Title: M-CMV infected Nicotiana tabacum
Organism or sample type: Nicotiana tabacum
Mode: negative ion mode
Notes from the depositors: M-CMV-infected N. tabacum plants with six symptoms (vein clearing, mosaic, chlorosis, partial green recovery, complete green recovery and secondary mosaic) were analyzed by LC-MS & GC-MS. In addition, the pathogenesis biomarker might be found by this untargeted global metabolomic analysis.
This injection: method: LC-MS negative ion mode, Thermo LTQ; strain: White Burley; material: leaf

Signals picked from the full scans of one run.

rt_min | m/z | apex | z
0.91 | 264.9 | 2.3e3 | -
0.91 | 215.1 | 2.0e3 | -
0.91 | 278.1 | 9.3e2 | -
0.92 | 222.1 | 3.2e3 | -
0.92 | 278.7 | 3.1e3 | -
0.92 | 665.1 | 1.4e3 | -
0.92 | 316.3 | 6.9e2 | -
0.93 | 160.2 | 9.3e2 | -
0.93 | 253.4 | 7.4e2 | -
0.93 | 312.1 | 7.1e2 | -
0.93 | 299.1 | 5.3e2 | -
0.94 | 234.2 | 8.4e2 | -
0.94 | 351.1 | 6.3e2 | -
0.97 | 297.2 | 1.3e3 | -
0.97 | 259.1 | 7.3e2 | -
0.98 | 317.2 | 6.9e2 | -
0.98 | 536.3 | 6.0e2 | -
0.98 | 292.0 | 8.3e2 | -
0.99 | 437.1 | 6.2e2 | -
1.00 | 280.0 | 5.3e2 | -
1.01 | 327.0 | 1.7e3 | 1
1.02 | 327.3 | 1.2e3 | 1
1.02 | 80.5 | 6.5e2 | -
1.03 | 305.0 | 4.5e3 | 1
1.03 | 243.1 | 2.5e3 | -
1.04 | 393.2 | 1.4e3 | -
1.04 | 694.4 | 5.5e2 | -
1.04 | 404.3 | 5.2e2 | -
1.05 | 271.0 | 7.9e2 | -
1.06 | 222.1 | 1.9e3 | -
1.06 | 270.1 | 7.9e2 | -
1.07 | 359.2 | 3.5e3 | 1
1.07 | 402.9 | 3.5e3 | 1
1.07 | 303.0 | 3.5e3 | 1
1.07 | 493.2 | 2.8e3 | 1
1.07 | 477.3 | 2.1e3 | 1
1.07 | 417.1 | 1.8e3 | 1
1.07 | 249.1 | 1.7e3 | -
1.07 | 459.1 | 1.6e3 | -
1.07 | 551.2 | 1.5e3 | 1
1.07 | 267.1 | 1.4e3 | -
1.07 | 401.1 | 1.4e3 | 1
1.07 | 251.1 | 1.3e3 | -
1.07 | 326.5 | 1.2e3 | 1
1.07 | 685.3 | 1.2e3 | 1
1.07 | 567.1 | 1.0e3 | 1
1.07 | 331.1 | 1.0e3 | -
1.07 | 535.3 | 7.5e2 | -
1.07 | 371.3 | 6.8e2 | -
1.07 | 296.8 | 6.4e2 | -
1.07 | 204.1 | 6.3e2 | -
1.07 | 669.4 | 5.9e2 | -
1.07 | 475.2 | 5.2e2 | -
1.08 | 235.0 | 2.0e3 | -
1.08 | 338.1 | 1.4e3 | 1
1.08 | 342.4 | 1.2e3 | -
1.08 | 358.2 | 1.2e3 | -
1.08 | 311.2 | 7.5e2 | -
1.08 | 368.9 | 7.0e2 | -
1.08 | 295.1 | 6.9e2 | -
1.08 | 368.4 | 6.3e2 | -
1.08 | 196.3 | 6.2e2 | -
1.08 | 447.2 | 5.5e2 | -
1.08 | 325.1 | 5.3e2 | -
1.09 | 202.0 | 2.7e3 | -
1.09 | 405.1 | 2.6e3 | 1
1.09 | 308.1 | 1.8e3 | -
1.09 | 245.0 | 1.7e3 | -
1.09 | 268.2 | 1.4e3 | -
1.09 | 206.0 | 1.3e3 | -
1.09 | 397.1 | 6.0e2 | -
1.09 | 291.0 | 5.9e2 | -
1.10 | 373.2 | 4.0e3 | 1
1.10 | 279.2 | 2.3e3 | -
1.10 | 437.2 | 2.2e3 | -
1.10 | 419.1 | 1.5e3 | 1
1.10 | 436.1 | 7.2e2 | -
1.12 | 279.0 | 3.8e3 | -
1.12 | 160.2 | 8.4e2 | -
1.13 | 278.5 | 1.6e3 | -
1.14 | 503.2 | 1.6e3 | 1
1.14 | 444.2 | 6.2e2 | -
1.14 | 989.1 | 6.1e2 | 1
1.14 | 234.4 | 5.9e2 | -
1.15 | 217.0 | 1.8e3 | -
1.15 | 259.1 | 1.0e3 | -
1.15 | 260.3 | 5.1e2 | -
1.16 | 267.0 | 1.7e3 | -
1.16 | 269.1 | 1.1e3 | -
1.16 | 460.3 | 9.2e2 | 1
1.16 | 246.2 | 9.2e2 | -
1.16 | 415.3 | 6.6e2 | 1
1.17 | 203.1 | 4.2e3 | -
1.17 | 188.1 | 2.2e3 | -
1.17 | 404.1 | 1.9e3 | -
1.17 | 365.1 | 1.6e3 | 1
1.17 | 313.0 | 1.6e3 | 1
1.17 | 310.0 | 9.9e2 | -
1.17 | 216.0 | 9.6e2 | -
1.17 | 316.1 | 7.4e2 | -
1.17 | 346.2 | 7.2e2 | -
1.18 | 281.1 | 3.4e3 | -
1.18 | 301.9 | 2.6e3 | -
1.18 | 172.1 | 1.6e3 | -
1.18 | 445.2 | 1.6e3 | 1
1.18 | 317.6 | 1.3e3 | -
1.18 | 303.1 | 1.0e3 | -
1.18 | 295.2 | 7.5e2 | -
1.18 | 358.2 | 7.1e2 | -
1.18 | 373.2 | 6.9e2 | -
1.18 | 301.2 | 6.4e2 | -
1.18 | 438.1 | 6.2e2 | -
1.18 | 240.0 | 5.3e2 | -
1.19 | 281.2 | 2.0e3 | -
1.19 | 302.1 | 1.4e3 | -
1.19 | 237.8 | 1.1e3 | -
1.19 | 230.0 | 1.0e3 | -
1.19 | 399.2 | 8.6e2 | 1
1.19 | 190.2 | 8.4e2 | -
1.19 | 311.5 | 7.7e2 | -
1.19 | 451.2 | 7.3e2 | -
1.19 | 369.0 | 5.4e2 | -
1.19 | 96.2 | 2.7e3 | -
1.21 | 225.9 | 2.2e3 | -
1.21 | 285.8 | 8.7e2 | -
1.22 | 285.3 | 8.0e2 | -
1.22 | 236.0 | 7.9e2 | -
1.24 | 319.9 | 5.2e2 | -
1.25 | 196.0 | 7.8e2 | -
1.25 | 341.9 | 7.1e2 | -
1.25 | 282.1 | 9.5e2 | -
1.26 | 437.1 | 1.7e3 | -
1.26 | 288.0 | 9.5e2 | -
1.26 | 419.2 | 9.1e2 | 1
1.26 | 380.2 | 6.7e2 | 1
1.26 | 327.8 | 6.4e2 | -
1.26 | 436.3 | 5.7e2 | -
1.27 | 503.0 | 1.2e3 | 1
1.27 | 327.3 | 5.8e2 | -
1.27 | 418.3 | 5.3e2 | -
1.28 | 173.1 | 3.0e3 | 1
1.28 | 259.1 | 1.0e3 | -
1.28 | 373.2 | 9.9e2 | -
1.28 | 460.1 | 8.4e2 | -
1.29 | 297.2 | 2.8e3 | 1
1.29 | 216.8 | 1.8e3 | -
1.29 | 309.2 | 7.9e2 | -
1.29 | 82.5 | 6.9e2 | -
1.29 | 459.1 | 6.9e2 | -
1.30 | 208.1 | 3.2e3 | -
1.30 | 610.1 | 1.5e3 | -
1.30 | 337.2 | 9.9e2 | 1
1.30 | 405.1 | 7.7e2 | -
1.30 | 467.2 | 5.7e2 | 1
1.31 | 323.1 | 5.3e2 | -
1.31 | 300.1 | 8.0e2 | -
1.32 | 170.0 | 2.5e3 | -
1.32 | 189.1 | 8.0e2 | -
1.32 | 206.3 | 7.7e2 | -
1.32 | 247.1 | 6.2e2 | -
1.32 | 353.2 | 5.8e2 | -
1.33 | 361.1 | 3.5e3 | 1
1.33 | 611.1 | 2.8e3 | 1
1.33 | 285.1 | 1.8e3 | -
1.33 | 188.0 | 1.7e3 | -
1.33 | 142.1 | 1.1e3 | -
1.33 | 501.3 | 9.4e2 | 1
1.33 | 335.9 | 8.9e2 | -
1.33 | 328.2 | 7.5e2 | -
1.33 | 262.1 | 7.1e2 | -
1.33 | 324.4 | 5.5e2 | -
1.33 | 650.2 | 5.4e2 | 1
1.35 | 311.2 | 1.2e3 | 1
1.35 | 358.2 | 5.3e2 | -
1.36 | 470.3 | 1.1e3 | -
1.36 | 451.3 | 8.6e2 | -
1.36 | 234.1 | 6.8e2 | -
1.36 | 302.9 | 1.1e3 | -
1.36 | 286.1 | 8.6e2 | -
1.36 | 433.3 | 6.5e2 | -
1.36 | 511.2 | 6.0e2 | -
1.37 | 559.1 | 4.1e3 | 1
1.37 | 305.1 | 3.8e3 | -
1.37 | 327.0 | 3.1e3 | -
1.37 | 399.2 | 3.1e3 | 1
1.37 | 525.1 | 3.0e3 | 1
1.37 | 643.3 | 1.3e3 | 1
1.37 | 299.0 | 1.2e3 | -
1.37 | 769.1 | 1.0e3 | -
1.37 | 963.0 | 8.6e2 | -
1.37 | 303.1 | 8.4e2 | -
1.37 | 357.0 | 7.6e2 | -
1.38 | 415.2 | 1.3e3 | 1
1.38 | 522.5 | 1.1e3 | 1
1.38 | 295.1 | 1.1e3 | -
1.38 | 549.1 | 9.0e2 | 1
1.38 | 589.1 | 6.4e2 | -
1.39 | 374.0 | 2.7e3 | 1
1.39 | 267.1 | 2.3e3 | 1
1.39 | 294.4 | 1.7e3 | -
